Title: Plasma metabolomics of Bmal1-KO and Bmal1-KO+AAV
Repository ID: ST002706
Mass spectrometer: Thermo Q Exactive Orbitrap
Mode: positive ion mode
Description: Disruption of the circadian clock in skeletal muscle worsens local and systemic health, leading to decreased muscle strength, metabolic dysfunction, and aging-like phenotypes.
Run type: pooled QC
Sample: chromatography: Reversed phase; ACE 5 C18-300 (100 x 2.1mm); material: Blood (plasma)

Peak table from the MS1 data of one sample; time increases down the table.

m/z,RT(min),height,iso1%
768.589,16.89,2.9e4,-
192.138,16.89,2.8e4,-
796.519,16.89,7.7e4,-
850.552,16.89,2.8e4,-
91.505,16.89,7.4e4,-
86.097,16.90,2.2e5,-
139.988,16.90,6.4e4,-
793.049,16.90,3.0e4,-
181.988,16.91,7.8e4,-
229.141,16.91,7.1e4,-
94.065,16.91,5.5e4,-
224.127,16.91,4.9e4,-
173.078,16.91,4.1e4,-
132.102,16.91,3.1e4,-
122.547,16.91,9.1e4,-
102.074,16.92,3.8e4,-
380.336,16.92,3.4e4,-
256.226,16.92,3.1e4,-
734.567,16.92,2.0e5,44
156.042,16.92,5.8e4,-
762.588,16.92,2.4e5,23
813.683,16.92,1.2e5,48
109.076,16.92,6.4e4,-
795.067,16.92,5.1e4,-
526.430,16.92,4.3e4,22
822.531,16.92,3.0e4,-
120.025,16.93,1.2e5,-
91.505,16.93,7.1e4,-
408.746,16.93,2.8e4,-
798.530,16.93,3.1e4,-
421.264,16.93,2.8e4,-
304.299,16.94,4.1e4,-
140.107,16.94,3.6e4,-
226.951,16.94,3.5e4,-
228.007,16.95,3.5e4,-
165.113,16.95,1.6e5,-
790.620,16.95,6.9e4,-
876.567,16.95,5.7e4,49
820.518,16.95,4.3e4,-
825.556,16.95,4.0e4,-
838.626,16.95,3.4e4,-
148.096,16.95,3.0e4,-
122.096,16.95,7.4e4,-
116.107,16.95,6.1e4,-
872.535,16.95,3.8e4,-
231.143,16.96,2.8e4,-
789.611,16.97,3.5e5,-
795.565,16.97,6.7e4,64
133.032,16.97,3.5e4,-
139.086,16.97,3.3e4,-
186.980,16.97,1.4e5,-
136.112,16.97,4.2e4,-
807.067,16.97,3.7e4,-
820.587,16.97,3.1e4,52
736.574,16.97,3.0e4,-
91.505,16.98,6.9e4,-
83.081,16.98,3.5e4,-
512.415,16.98,3.2e4,-
610.183,16.98,3.1e4,-
312.325,16.98,8.5e4,-
74.097,16.98,6.7e4,-
88.112,16.98,4.8e4,-
239.088,16.99,3.1e4,-
90.507,16.99,2.1e5,-
91.505,16.99,8.7e4,-
133.530,16.99,4.3e4,-
418.747,16.99,3.2e4,-
536.164,17.00,6.6e4,55
724.525,17.00,5.0e4,48
811.661,17.00,5.0e4,-
207.123,17.00,4.3e4,-
769.553,17.00,3.9e4,-
744.590,17.00,3.1e4,-
809.081,17.00,2.9e4,-
86.097,17.00,1.6e5,-
104.107,17.00,9.4e4,-
226.011,17.00,8.3e4,-
90.977,17.00,7.7e4,-
102.128,17.00,5.5e4,-
137.107,17.00,3.7e4,-
207.159,17.00,3.5e4,-
193.143,17.00,2.9e4,-
824.550,17.00,6.5e4,-
191.142,17.00,4.5e4,-
130.065,17.00,4.4e4,-
245.174,17.00,3.0e4,-
89.071,17.01,3.8e4,-
110.071,17.02,1.8e5,-
118.050,17.02,1.1e5,-
178.085,17.02,5.7e4,-
189.113,17.02,4.7e4,-
177.076,17.02,4.6e4,-
134.071,17.02,4.5e4,-
154.097,17.02,2.5e5,-
94.053,17.02,2.5e5,-
176.105,17.02,2.2e5,-
141.065,17.02,2.2e5,-
166.097,17.02,2.1e5,-
152.081,17.02,1.4e5,-
96.068,17.02,1.4e5,-
108.068,17.02,1.3e5,-
141.078,17.02,1.2e5,-
177.054,17.02,9.6e4,-
75.056,17.02,9.3e4,-
129.065,17.02,6.1e4,-
148.087,17.02,5.7e4,-
160.074,17.02,4.8e4,-
223.096,17.02,4.7e4,-
102.055,17.02,4.0e4,-
183.087,17.02,2.6e5,-
138.102,17.02,1.9e5,-
157.085,17.02,1.7e5,-
97.076,17.02,1.7e5,-
109.064,17.02,1.3e5,-
142.061,17.02,1.3e5,-
162.090,17.02,1.2e5,-
114.066,17.02,1.2e5,-
138.090,17.02,9.3e4,-
172.071,17.02,8.8e4,-
86.060,17.02,6.6e4,-
128.107,17.02,5.4e4,-
178.108,17.02,4.6e4,-
329.004,17.03,7.4e4,-
166.061,17.03,6.2e4,-
127.050,17.03,2.3e5,-
204.137,17.03,1.6e5,-
74.061,17.03,1.2e5,-
116.058,17.03,6.8e4,-
150.103,17.03,6.3e4,-
73.040,17.03,5.0e4,-
164.094,17.03,4.1e4,-
154.060,17.03,2.6e5,-
94.053,17.03,2.5e5,-
111.055,17.03,9.7e4,-
152.045,17.03,8.5e4,-
180.089,17.03,7.4e4,-
86.037,17.03,5.0e4,-
220.118,17.04,2.7e5,-
74.048,17.04,1.3e5,-
243.134,17.04,9.7e4,-
196.119,17.04,5.7e4,-
79.030,17.04,6.5e4,-
71.061,17.04,9.8e4,-
111.067,17.04,6.9e4,-
203.112,17.04,1.2e5,-
176.118,17.04,7.8e4,-
185.117,17.04,4.2e4,-
153.077,17.05,7.6e4,-
97.040,17.05,1.5e5,-
169.084,17.05,1.9e5,-
124.125,17.06,2.1e5,-
101.071,17.06,2.8e4,-
131.045,17.07,3.8e4,-
88.076,17.09,4.1e4,-
84.064,17.14,3.7e4,-
81.070,17.18,1.3e5,-
88.076,17.26,6.2e4,-
88.076,17.28,5.6e4,-
85.029,17.44,9.4e4,-
